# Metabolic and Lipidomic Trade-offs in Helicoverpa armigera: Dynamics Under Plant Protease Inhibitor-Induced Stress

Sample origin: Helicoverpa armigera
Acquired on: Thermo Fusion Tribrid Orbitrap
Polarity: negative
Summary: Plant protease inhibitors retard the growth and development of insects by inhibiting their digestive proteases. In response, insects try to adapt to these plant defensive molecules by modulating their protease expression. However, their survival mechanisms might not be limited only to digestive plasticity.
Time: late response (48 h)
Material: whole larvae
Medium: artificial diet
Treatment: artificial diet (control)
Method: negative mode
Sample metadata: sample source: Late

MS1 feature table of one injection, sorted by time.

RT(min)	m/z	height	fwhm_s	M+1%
14.01	954.6410	1.8e4	26	60
14.01	362.1663	1.1e4	99	-
14.07	371.9006	1.5e4	70	-
14.09	724.6823	1.9e4	13	57
14.09	318.9517	1.4e4	78	-
14.12	311.1684	1.4e4	105	-
14.12	375.9095	1.3e4	62	-
14.14	299.9188	1.7e4	98	-
14.14	339.2001	1.5e4	128	-
14.14	410.9565	1.3e4	20	-
14.17	308.9158	6.5e4	76	-
14.17	236.1052	2.0e4	118	-
14.17	253.1443	1.5e4	116	-
14.17	1132.6799	1.3e4	15	70
14.17	230.8997	1.2e4	39	-
14.17	888.6605	1.2e4	26	-
14.17	286.8612	1.1e4	56	-
14.20	376.9032	7.1e4	67	7
14.20	432.8647	7.0e4	56	-
14.20	568.8397	6.3e4	64	-
14.20	434.8618	4.4e4	58	-
14.20	401.9251	3.4e4	73	-
14.20	333.9377	3.2e4	69	-
14.20	522.9141	2.1e4	67	-
14.20	459.8838	2.0e4	64	-
14.20	783.7080	1.9e4	13	-
14.20	558.8106	1.8e4	14	-
14.20	490.8234	1.8e4	49	-
14.20	265.9504	1.8e4	78	-
14.20	492.8203	1.7e4	51	-
14.20	560.8076	1.6e4	14	-
14.20	626.7980	1.5e4	14	-
14.20	424.8331	1.4e4	55	-
14.20	768.7085	1.4e4	14	70
14.20	852.8155	1.2e4	11	-
14.20	507.8754	1.1e4	71	-
14.20	736.6821	1.0e4	12	49
14.22	500.8522	6.9e4	64	-
14.22	364.8773	5.0e4	58	-
14.22	296.8900	4.9e4	60	-
14.22	502.8491	4.9e4	58	-
14.22	249.9636	1.8e4	75	-
14.22	429.1501	1.6e4	77	-
14.22	391.8963	1.6e4	58	-
14.22	332.9215	1.4e4	86	-
14.22	458.8676	1.4e4	64	-
14.25	366.8744	3.5e4	62	-
14.25	298.8870	3.2e4	58	-
14.25	228.9026	2.3e4	46	-
14.25	435.8934	1.7e4	74	-
14.25	323.9089	1.3e4	71	-
14.25	422.8361	1.2e4	53	-
14.25	738.6978	1.2e4	15	61
14.25	456.1050	1.1e4	104	-
14.25	354.8485	1.1e4	60	-
14.25	462.9585	1.0e4	60	-
14.25	360.9738	9.8e3	78	-
14.25	497.1377	9.7e3	66	-
14.25	782.7242	9.6e3	9	39
14.25	478.9439	9.5e3	53	-
14.25	356.8457	9.3e3	55	-
14.28	240.9285	3.6e4	74	-
14.28	341.1453	1.7e4	110	-
14.28	342.9688	1.0e4	72	-
14.31	361.1629	4.5e4	103	-
14.31	750.6976	1.3e4	11	49
14.39	299.0987	4.5e4	70	9
14.42	338.1971	5.6e4	131	-
14.43	752.7131	1.4e4	11	46
14.43	1134.6953	1.1e4	11	68
14.46	811.7392	1.2e4	9	70
14.46	848.7699	1.2e4	8	53
14.46	891.7106	1.0e4	10	55
14.47	257.0517	2.7e4	84	-
14.47	580.8647	1.6e4	10	-
14.47	648.8524	1.1e4	9	-
14.48	714.8431	1.5e4	8	-
14.48	394.9708	1.1e4	72	-
14.48	792.8596	1.1e4	5	-
14.48	367.0513	1.0e4	45	-
14.50	512.8776	3.7e4	8	13
14.50	317.9509	3.7e4	81	-
14.50	500.8520	3.1e4	8	-
14.50	303.0571	1.5e4	69	-
14.50	326.9836	1.1e4	67	-
14.50	570.8364	1.1e4	7	-
14.50	636.8270	1.1e4	8	-
14.67	919.7429	1.6e4	11	76
14.74	299.9191	1.0e4	7	-
14.76	374.9065	2.0e4	5	-
14.76	826.5606	2.2e4	5	40
14.76	831.5952	1.6e4	4	-
14.76	738.5085	1.3e4	5	40
14.86	948.7781	2.2e4	13	-
14.97	947.7747	3.4e4	14	-
14.97	961.7905	1.4e4	12	62
15.01	888.6706	1.4e4	7	-
15.07	975.8060	4.4e4	14	74
15.09	903.7661	9.6e3	5	69
15.21	989.8216	1.4e4	16	82
